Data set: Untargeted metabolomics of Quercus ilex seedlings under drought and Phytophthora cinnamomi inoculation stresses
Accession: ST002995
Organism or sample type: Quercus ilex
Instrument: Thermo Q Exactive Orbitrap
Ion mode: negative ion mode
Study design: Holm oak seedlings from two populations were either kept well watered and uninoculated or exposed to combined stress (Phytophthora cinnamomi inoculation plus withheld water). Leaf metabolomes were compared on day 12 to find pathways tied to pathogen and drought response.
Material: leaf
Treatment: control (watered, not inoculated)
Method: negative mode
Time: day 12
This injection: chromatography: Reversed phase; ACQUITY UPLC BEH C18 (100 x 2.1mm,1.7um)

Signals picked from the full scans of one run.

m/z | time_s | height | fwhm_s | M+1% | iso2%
489.268 | 412 | 3.2e6 | 6 | 25 | -
547.203 | 412 | 1.6e6 | 4 | 27 | -
443.192 | 412 | 1.1e6 | 3 | 22 | -
394.171 | 412 | 8.1e5 | 3 | - | -
429.153 | 412 | 4.5e6 | 3 | 18 | -
421.281 | 412 | 4.2e6 | 3 | 23 | -
367.153 | 412 | 3.5e6 | 3 | 15 | 27
331.176 | 412 | 2.0e6 | 3 | 22 | -
567.266 | 412 | 1.2e6 | 4 | 33 | 78
671.292 | 412 | 1.0e6 | 3 | 35 | -
110.976 | 413 | 3.4e6 | 2 | - | -
503.213 | 413 | 3.3e6 | 3 | 24 | -
499.181 | 413 | 1.4e6 | 8 | - | -
483.208 | 413 | 1.4e6 | 4 | 29 | -
465.176 | 413 | 1.1e6 | 3 | 26 | -
214.145 | 413 | 1.1e6 | 3 | - | -
583.218 | 413 | 9.9e5 | 3 | 31 | -
435.223 | 413 | 5.1e6 | 3 | 24 | 4
419.192 | 413 | 2.8e6 | 4 | 21 | -
645.274 | 413 | 2.2e6 | 4 | - | -
713.411 | 413 | 1.4e6 | 3 | 38 | -
110.976 | 414 | 3.1e6 | 5 | - | -
537.218 | 414 | 1.4e6 | 5 | 34 | -
379.270 | 414 | 1.0e6 | 3 | 27 | -
535.255 | 414 | 9.5e5 | 4 | 33 | -
241.144 | 414 | 8.8e5 | 3 | - | -
646.277 | 414 | 8.1e5 | 4 | - | -
413.145 | 414 | 3.6e6 | 3 | 22 | -
579.208 | 414 | 1.9e6 | 3 | 34 | -
473.182 | 414 | 1.6e6 | 3 | 28 | -
481.133 | 414 | 1.4e6 | 3 | 21 | -
625.250 | 414 | 9.4e5 | 6 | 34 | -
579.266 | 414 | 8.9e5 | 6 | 29 | -
547.239 | 415 | 1.7e6 | 7 | 30 | -
112.982 | 415 | 3.1e6 | 9 | - | -
605.258 | 415 | 2.6e6 | 3 | 24 | 12
543.258 | 415 | 2.1e6 | 3 | 30 | 34
639.232 | 415 | 1.8e6 | 3 | 46 | 14
583.239 | 415 | 1.4e6 | 3 | 31 | -
563.233 | 415 | 9.8e5 | 5 | 33 | -
